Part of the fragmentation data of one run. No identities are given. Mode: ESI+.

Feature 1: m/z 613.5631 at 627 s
strong (>30%): 613.5599
medium (5-30%): 127.1463 184.1315 193.0876 251.0810 255.2816 258.2708 261.2491 307.3084 308.2979 311.3278 325.3215 336.2517 336.3260 370.2798 373.3539 399.3619 555.5258

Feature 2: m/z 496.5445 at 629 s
strong (>30%): 496.5442
medium (5-30%): 240.2666 254.2829 255.2852 258.2776 268.2989 272.2941 385.8223 422.3940 478.5294 494.3888 494.5670
weak (<5%): 242.2805 256.2618 269.1335 271.2191 282.3163 286.3051

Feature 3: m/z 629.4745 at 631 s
strong (>30%): 317.2097 629.4769
medium (5-30%): 124.0889 152.0778 153.0599 165.1613 211.2156 241.2144 258.2800 318.2095 337.2597 339.2844 373.2346 497.2665 511.4367 613.5750 627.4417 627.5329

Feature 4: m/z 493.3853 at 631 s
strong (>30%): 381.2614 493.3879
medium (5-30%): 126.1267 254.2830 258.2833 268.2983 269.1349 270.3110 272.2966 307.2211 382.2643 383.2752 422.3951 478.5363 490.5282 491.4050 491.4575 491.5355

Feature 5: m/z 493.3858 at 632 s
strong (>30%): 381.2610 493.3867
medium (5-30%): 223.1259 242.2787 254.2839 256.2575 258.2803 268.3029 269.1319 270.1392 272.2929 282.3160 382.2656 478.5324 490.5274 491.3027 491.4113 491.5336

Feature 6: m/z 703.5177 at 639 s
strong (>30%): 184.0724
medium (5-30%): 185.0790 266.2890 339.2899 466.0434 466.5318 564.5481 643.4863 644.4975 700.6218 703.5189
weak (<5%): 112.1448 155.0118 264.2712 319.1543 520.5366 643.5967 701.5744

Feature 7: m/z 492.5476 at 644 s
strong (>30%): 272.2949 422.4060 490.4218 490.5314 492.5495
medium (5-30%): 128.1416 155.1105 159.1170 192.0847 219.1234 224.2288 248.1892 271.2826 286.2199 321.1776 456.3644 478.4652 478.5317

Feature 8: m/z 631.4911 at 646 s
strong (>30%): 319.2201 631.4925
medium (5-30%): 97.1002 126.0730 127.1130 157.1770 181.0859 255.2138 286.3074 313.2610 340.2524 349.2546 522.4328 569.5312 570.4567 586.5549 629.4694 629.5743

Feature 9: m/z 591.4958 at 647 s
strong (>30%): 264.2669 310.3112 529.4255 531.4717 589.4427 591.4961
medium (5-30%): 252.2641 265.2695 282.2771 308.2950 309.2931 325.3191 327.3361 530.4363 530.4470 532.4775 588.4713 588.5468

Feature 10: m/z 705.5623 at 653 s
strong (>30%): 184.0728 703.5176 705.5638
medium (5-30%): 95.0872 121.1053 123.1139 151.8595 185.0755 257.2274 466.5358 564.4893 564.5460 565.5468 586.5014 645.5431 702.5731 702.7659 703.6191

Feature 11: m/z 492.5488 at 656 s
strong (>30%): 492.5515
medium (5-30%): 124.1111 137.1328 149.1355 163.0703 181.0964 200.2107 254.2649 282.3120 303.2994 310.2945 353.2295 378.4178 422.3997 444.3841 463.4918 478.4597 490.4263

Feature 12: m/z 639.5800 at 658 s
strong (>30%): 283.2584 639.5798
medium (5-30%): 132.0983 135.1152 223.0752 255.2283 257.1501 259.2456 265.2040 269.3019 286.3106 287.3037 561.4006 585.5925 621.4686 636.5217 637.4755 637.5368

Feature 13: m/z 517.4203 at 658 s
strong (>30%): 123.1241 265.2525 386.3688 514.5375 515.5374 517.4276
medium (5-30%): 103.0372 109.0776 117.9348 148.9197 250.2446 278.1886 333.1650 367.2651 371.3106 377.2871 395.3253 481.4887

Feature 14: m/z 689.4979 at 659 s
strong (>30%): 689.4961
medium (5-30%): 124.0878 169.0520 195.0636 241.0705 242.0695 579.3787 627.5607 631.4907 686.6356 687.5587
weak (<5%): 113.1320 120.9678 221.0463 223.0564 466.5417 577.3712 687.6266

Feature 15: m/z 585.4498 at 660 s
strong (>30%): 585.4525
medium (5-30%): 111.1195 125.1323 193.1941 254.2801 286.3166 298.3080 299.3155 311.2940 312.2966 323.3011 341.8647 347.3706 389.3409 529.4412 582.5796 583.4813 583.5881

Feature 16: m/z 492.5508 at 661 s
strong (>30%): 492.5505
medium (5-30%): 109.0986 135.1339 196.1313 242.2780 255.2478 270.3107 286.3093 490.4869 490.5175
weak (<5%): 95.0871 124.0879 131.1657 238.2476 244.2654 257.2717 268.2925 489.4480

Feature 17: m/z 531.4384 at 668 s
strong (>30%): 528.5467 529.4176 529.4630 529.5484 531.4404
medium (5-30%): 167.1059 191.1215 253.2630 266.2863 279.2372 287.3171 297.1274 325.3161 375.3204 440.3401 469.4283 471.4441 528.4658

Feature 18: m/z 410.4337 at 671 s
strong (>30%): 158.1513 410.4325
medium (5-30%): 116.0577 142.1715 149.0288 151.0375 158.1754 159.1523 162.0667 203.1808 254.2832 280.2991 312.3244 313.3521 338.3298 348.2076 408.2991 408.3634

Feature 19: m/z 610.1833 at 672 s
strong (>30%): 147.0627 283.2640 299.0586 355.0708 356.0680
medium (5-30%): 149.0432 221.0822 222.0865 239.0924 240.0879 255.2282 266.9944 281.0503 285.0083 286.0054 415.0389 418.9953 431.4304

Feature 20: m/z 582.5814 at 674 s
strong (>30%): 298.3092 311.2893 520.5814 582.5822
medium (5-30%): 109.0999 254.2843 264.2605 282.3141 296.3237 297.3412 299.3037 313.2943 350.3847 422.2870 521.5887 523.5872 537.4939 580.3496

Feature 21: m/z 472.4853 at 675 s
strong (>30%): 470.3755 472.4883
medium (5-30%): 102.0528 111.0839 116.0512 116.0692 119.0816 134.0704 161.0283 174.0794 175.0985 231.2512 233.2324 249.1827 429.3014 455.0992 469.3091 469.5306

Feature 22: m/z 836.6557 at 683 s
strong (>30%): 172.0735 173.0778 174.0585 174.1032 175.0936 184.0729 836.6530
medium (5-30%): 163.1517 166.0925 170.1520 171.1122 173.1082 175.1228 176.1173 177.0429 177.1180 355.0680 663.4473

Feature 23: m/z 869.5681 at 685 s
strong (>30%): 207.1225 208.1095 209.1053
medium (5-30%): 124.0865 149.0717 150.0632 151.0989 165.1122 203.1189 204.1149 204.1390 205.0043 205.1310 207.0759 208.1844 209.1557 687.4427 867.6746

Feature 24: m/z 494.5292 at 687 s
strong (>30%): 492.5471 494.5293
medium (5-30%): 254.2824 259.2777 268.3029 282.3116 284.2928 478.5352
weak (<5%): 133.1102 135.1152 240.2765 242.2437 243.2854 270.2759 270.3132 272.2941 450.5040 492.4484

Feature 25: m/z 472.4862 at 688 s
strong (>30%): 472.4838
medium (5-30%): 105.0710 130.1612 132.1052 169.1190 229.0740 254.2939 316.3048 341.2140 360.3192 380.3207 469.5399 470.3773
weak (<5%): 116.0535 198.2274 363.3102 429.2195 470.5206

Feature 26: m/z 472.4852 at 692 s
strong (>30%): 470.3755 472.4849
medium (5-30%): 97.1020 122.0982 167.1006 167.1520 191.0773 197.1397 223.2055 231.2056 244.2615 245.2692 255.2819 331.2369 424.2989 427.3632 429.3545 470.5110

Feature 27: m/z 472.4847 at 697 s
strong (>30%): 472.4865
medium (5-30%): 116.0105 132.1027 172.0865 193.1908 251.0437 255.2884 258.2813 259.1205 312.3148 354.2914 367.0171 429.3794 469.5143 469.8258 470.3714 470.4681 470.5241

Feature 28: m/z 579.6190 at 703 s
strong (>30%): 282.3103 298.3092 311.2934 520.5809 521.5809
medium (5-30%): 254.2835 264.2681 283.3181 286.3097 296.3365 299.3143 312.2956 312.3292 316.3135 326.9748 492.5406 522.5887 576.6410

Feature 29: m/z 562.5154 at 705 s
strong (>30%): 562.5167
medium (5-30%): 123.0930 135.0017 149.0285 206.1324 250.2503 262.2173 280.2508 280.2907 282.3161 284.2908 299.3067 502.0425 507.5271 520.5807 559.4536 560.4992 560.5811

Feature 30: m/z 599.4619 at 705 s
strong (>30%): 599.4633
medium (5-30%): 95.0813 124.0365 163.0752 173.0587 183.0597 218.9286 254.2727 273.1053 287.1212 302.3098 311.2930 311.3350 355.3394 492.5515 540.5472 543.4506 597.5286

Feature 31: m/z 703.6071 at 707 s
strong (>30%): 184.0716 701.5713 703.6121
medium (5-30%): 111.0879 124.0896 135.0016 139.1465 179.1938 209.0795 283.1166 339.2757 390.4108 486.4949 495.5621 506.5019 510.5560 563.5370 645.6232

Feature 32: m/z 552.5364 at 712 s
strong (>30%): 264.2675 265.2706 492.5485 550.6288
medium (5-30%): 250.2532 252.2662 253.2710 254.2772 266.2771 278.2852 282.2760 282.3144 296.2914 493.5518 494.5640 532.5327 535.5617 550.5923

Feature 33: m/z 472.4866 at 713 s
strong (>30%): 472.4872
medium (5-30%): 123.0935 134.9988 148.0334 193.0864 237.1106 256.9976 257.0773 288.1843 356.1807 379.2828 429.3326 429.3724 444.4637 469.3136 470.3099 470.3401 470.4702

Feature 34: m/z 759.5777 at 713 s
strong (>30%): 184.0728 759.5783
medium (5-30%): 185.0785 337.2805 494.5660 639.5428 699.5567 757.6757
weak (<5%): 98.9860 146.9816 149.1337 162.9974 223.2422 365.2954 604.5300 650.4698 757.2209 757.6125

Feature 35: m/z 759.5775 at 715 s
strong (>30%): 184.0729 759.5742
medium (5-30%): 128.1552 185.0806 186.0796 337.2713 339.2899 494.5694 757.5586
weak (<5%): 124.0910 139.1447 153.1633 184.1188 207.2218 270.2523 494.0100 641.5127 650.4887

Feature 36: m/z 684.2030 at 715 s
strong (>30%): 221.0821 239.0946 299.0626 341.0193 355.0706 356.0640 359.0256 429.0884 430.0965 431.0833 615.4993
medium (5-30%): 149.0394 207.0332 225.0440 226.0424 240.0944 281.0551 495.5593

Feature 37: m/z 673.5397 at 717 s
strong (>30%): 139.0975 149.0263 149.0700 152.0677 163.0983 165.1008 258.2796 325.2711 385.4468 494.5631 612.5256 613.5071 615.5299 615.5626 616.5709 617.6876 671.5457 673.5444

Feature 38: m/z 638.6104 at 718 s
strong (>30%): 252.2678 264.2664 282.2805 283.2628 638.6122
medium (5-30%): 119.0623 225.1615 253.2759 265.2722 268.2946 303.3104 311.2957 339.2988 494.5653 495.5692 601.5056 602.5959 636.5454

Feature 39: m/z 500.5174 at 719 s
strong (>30%): 497.5749 500.5213
medium (5-30%): 107.0877 125.0953 177.1303 283.3279 287.1560 391.3795 404.2129 479.5184 498.5773
weak (<5%): 83.9241 197.0756 243.9362 264.1954 275.3021 287.3177 497.4939

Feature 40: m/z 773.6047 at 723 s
strong (>30%): 184.0716
medium (5-30%): 164.0086 185.0738 286.3124 494.5632 495.5664 510.5644 575.5648 592.5721 631.5526 635.5460 713.5728
weak (<5%): 186.0771 264.2643 727.5194 729.4827 771.5655 771.6619

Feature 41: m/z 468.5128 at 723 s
strong (>30%): 466.5324 468.5135
medium (5-30%): 109.0984 161.0914 164.0009 165.0872 177.0850 214.2046 226.2519 240.2688 253.1872 254.2789 268.3014 270.3141 272.2951 311.2094 417.3345 450.4956

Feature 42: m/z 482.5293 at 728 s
strong (>30%): 254.2838 480.5507 482.5294
medium (5-30%): 95.0893 109.1047 189.1618 226.2565 241.2793 255.2852 258.2765 268.2918 338.3888 345.2394 351.1410 397.3914 449.4855 464.5186 465.5282

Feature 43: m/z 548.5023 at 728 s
strong (>30%): 149.0581 167.0701 492.5453
medium (5-30%): 107.0509 107.0835 163.1109 234.9055 266.2851 268.2991 270.3144 282.2875 284.2955 307.3158 506.5648 519.5538 532.5468 546.4673 546.5670

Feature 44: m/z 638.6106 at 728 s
strong (>30%): 264.2678
medium (5-30%): 215.1455 252.2673 253.2684 255.2857 265.2719 267.2931 282.2740 283.2636 293.2717 311.2920 337.2697 339.2848 356.3472 503.4848 590.5844 601.5129 622.6358

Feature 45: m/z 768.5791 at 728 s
strong (>30%): 164.0077 184.0741 710.5159
medium (5-30%): 238.1891 258.0980 258.2928 343.2440 510.5471 574.5629 627.5307 641.5044 642.5289 707.4865 709.5125 724.5129 726.5112 766.5770 768.5733

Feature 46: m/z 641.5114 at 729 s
strong (>30%): 264.2670 641.5112
medium (5-30%): 194.1871 252.2637 263.7460 265.2721 282.2795 283.2544 311.2994 312.2979 337.2743 339.2897 345.1654 359.2543 361.2630 413.1945 585.4938 638.6003

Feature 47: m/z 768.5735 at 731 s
strong (>30%): 164.0057 184.0723
medium (5-30%): 120.9668 146.9801 148.9814 182.0206 286.3105 464.2328 494.5691 495.5924 625.5395 627.5293 641.4988 642.5171 709.5186 710.5115 725.5106 766.5172

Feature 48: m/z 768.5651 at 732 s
strong (>30%): 164.0076 184.0726
medium (5-30%): 120.9676 128.1550 130.0999 149.1478 151.1451 258.2798 286.3071 494.5647 495.5804 605.5940 627.5349 634.4400 709.5196 710.5266 725.5016 766.6744

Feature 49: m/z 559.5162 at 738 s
strong (>30%): 559.5173
medium (5-30%): 110.0787 174.1217 201.1038 208.1702 208.2132 268.3082 282.2793 299.3015 308.2907 323.1902 325.3205 412.2781 470.4691 516.5613 556.5790 557.5087 557.5797

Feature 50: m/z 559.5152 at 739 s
strong (>30%): 308.2936 557.5815 559.5172
medium (5-30%): 110.0912 161.1295 207.1275 281.3018 282.2787 285.2456 286.3042 294.2769 299.3011 307.3076 325.3130 483.2750 556.4946 556.5814 557.5320

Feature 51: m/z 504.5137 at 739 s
strong (>30%): 504.5161
medium (5-30%): 121.0990 137.1261 165.0976 184.8884 221.1409 222.1115 278.0397 284.3264 344.2135 374.3356 423.1747 457.3870 459.2730 469.3832 501.4342 501.5205 502.2951

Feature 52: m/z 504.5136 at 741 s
strong (>30%): 504.5126
medium (5-30%): 99.0452 107.0897 112.1151 137.0958 145.0973 175.1540 209.1349 210.2201 212.2367 233.0021 237.1196 256.2649 477.5143 501.3742 501.5296 502.0663 502.3514

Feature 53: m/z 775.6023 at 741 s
strong (>30%): 184.0723
medium (5-30%): 124.0878 145.1499 164.0088 164.0927 185.0733 494.5602 496.5715 506.3828 631.5652 771.5986 772.6188 773.0499 773.5965 775.6055
weak (<5%): 123.0845 145.1021 495.5638

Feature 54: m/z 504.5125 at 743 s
strong (>30%): 504.5161
medium (5-30%): 126.1400 127.1108 135.0019 137.1352 138.0936 151.1451 164.0034 179.1782 247.1660 270.3272 284.3093 336.1141 395.2422 429.3386 501.2911 502.4770 502.5336

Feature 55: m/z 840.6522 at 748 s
strong (>30%): 279.0847 297.0962
medium (5-30%): 184.0706 207.0977 260.1038 261.0770 280.0899 298.0980 299.0973 315.1068 354.2502 409.2148 420.0349 427.2423 495.5673 510.5549 523.4005 651.4891

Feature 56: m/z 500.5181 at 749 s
strong (>30%): 497.5721 500.5195
medium (5-30%): 90.9732 121.1012 137.0516 149.1334 176.0629 184.9776 199.1521 236.9329 244.2559 282.3254 327.1477 361.2897 387.3584 497.8305 498.5612 498.5764

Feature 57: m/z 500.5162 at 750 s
strong (>30%): 497.5740 500.5160
medium (5-30%): 118.0860 124.0856 125.0818 125.1040 137.0562 162.0492 166.0880 181.0845 254.0928 258.2704 270.2816 286.3156 337.2725 457.2864 460.4461 498.5643

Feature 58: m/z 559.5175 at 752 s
strong (>30%): 559.5162
medium (5-30%): 281.2990 282.2769 308.2928 556.5722 557.4555 557.5206 557.5844
weak (<5%): 162.1328 177.1672 221.1201 293.1628 307.3106 308.3408 325.3245 528.6219 537.0421 540.5120

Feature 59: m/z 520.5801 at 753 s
strong (>30%): 520.5797
medium (5-30%): 120.9859 238.2475 264.2682 268.2978 270.3098 282.3130 491.5205 506.5191 506.5538 518.4919 518.5296
weak (<5%): 270.2816 280.2913 338.3849 475.4144 477.8230 512.3811

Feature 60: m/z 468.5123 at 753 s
strong (>30%): 226.2524 240.2706 466.5318 468.5136
medium (5-30%): 141.0645 142.1385 149.1357 151.1550 159.1220 254.2837 255.2824 256.2616 258.2809 274.3130 284.2920 314.3279 338.3740 450.5065

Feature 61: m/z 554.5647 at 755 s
strong (>30%): 554.5579
medium (5-30%): 99.0905 123.0425 211.1056 254.2835 268.3032 277.2509 295.2776 300.2950 301.0569 492.5467 506.5669 507.5729 534.5504 536.5650 551.5611 552.5226 552.6091

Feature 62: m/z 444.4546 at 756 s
strong (>30%): 444.4540
medium (5-30%): 141.1283 161.1344 164.1486 165.0514 170.1520 185.0369 235.1308 237.1409 248.2048 249.1421 317.0688 343.2107 345.2687 350.2101 397.2723 401.2317 401.3320

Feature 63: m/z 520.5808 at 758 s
strong (>30%): 520.5816
medium (5-30%): 135.0019 166.1082 226.2539 252.2641 264.2675 271.3243 282.3123 284.2886 387.2571 464.5167 491.5304 506.5620 517.5640 518.4340 518.5657 518.8414
weak (<5%): 501.4346

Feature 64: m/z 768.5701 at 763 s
strong (>30%): 164.0093 184.0733 768.5801
medium (5-30%): 136.0900 184.1006 268.2725 334.3059 341.2181 510.5586 605.5466 627.5343 707.4980 708.4950 709.5168 710.5237 711.5138 725.5237 766.5535

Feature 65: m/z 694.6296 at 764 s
strong (>30%): 694.6273
medium (5-30%): 95.0863 104.9916 125.1352 141.1591 165.1640 174.1453 242.1324 243.1326 266.2607 285.2758 286.3116 330.0919 349.1882 375.2785 453.2530 516.5199 551.5256

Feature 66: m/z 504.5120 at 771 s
strong (>30%): 504.5136
medium (5-30%): 128.0785 226.2483 248.0950 254.8948 256.2986 270.3173 284.2946 301.1431 302.2653 337.3944 352.2067 399.1087 442.7920 460.3091 466.5022 501.5378 502.5289

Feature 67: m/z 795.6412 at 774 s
strong (>30%): 184.0715
medium (5-30%): 117.0944 125.1339 130.1602 144.1123 152.0900 158.9666 185.0835 333.1215 342.3347 363.4085 509.5534 591.4888 606.5631 725.7704 735.5281 736.5295 791.6201

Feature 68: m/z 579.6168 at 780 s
strong (>30%): 254.2810 282.3110 520.5800 521.5804
medium (5-30%): 255.2868 256.2601 283.3144 296.3347 297.3339 311.2929 312.1774 320.1835 466.4939 521.4506 522.5840 576.5423 577.4275 577.5013

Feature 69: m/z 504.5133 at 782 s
strong (>30%): 504.5118
medium (5-30%): 207.1818 217.0626 226.2487 254.2862 256.2588 282.3188 284.2950 305.1725 349.2365 352.1513 415.3311 449.1949 453.3757 457.3292 466.4916 488.4147 489.5136

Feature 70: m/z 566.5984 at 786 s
strong (>30%): 196.1980 205.0870 215.1252 256.2650 264.2664 284.2931 284.8228 287.3142 294.9321 350.1808 425.3900 464.5463 466.5237 506.5685 509.5402 531.3313 551.3530 563.4427

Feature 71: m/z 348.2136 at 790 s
strong (>30%): 148.0876 230.1371 231.1409 248.1535
medium (5-30%): 108.0876 114.0642 124.0907 125.0885 126.0575 137.0958 149.0865 177.1195 188.0998 189.1194 194.1263 195.0441 206.1372 306.1525

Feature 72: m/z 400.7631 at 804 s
strong (>30%): 184.0734 255.9982 295.1933 313.2014 319.1915 331.2165 337.2038 338.2070 355.1908 379.2495
medium (5-30%): 135.1151 271.1566 296.2911 304.8525 314.2194 320.1993 349.2229 370.2446

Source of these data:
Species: Homo sapiens
Acquired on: maXis
Treatment: culture in medium at set pH
Clinical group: cystic fibrosis
Material: cystic fibrosis sputum
Dose: pH 6
Dataset: WinCF pH Experiment Dec 2015
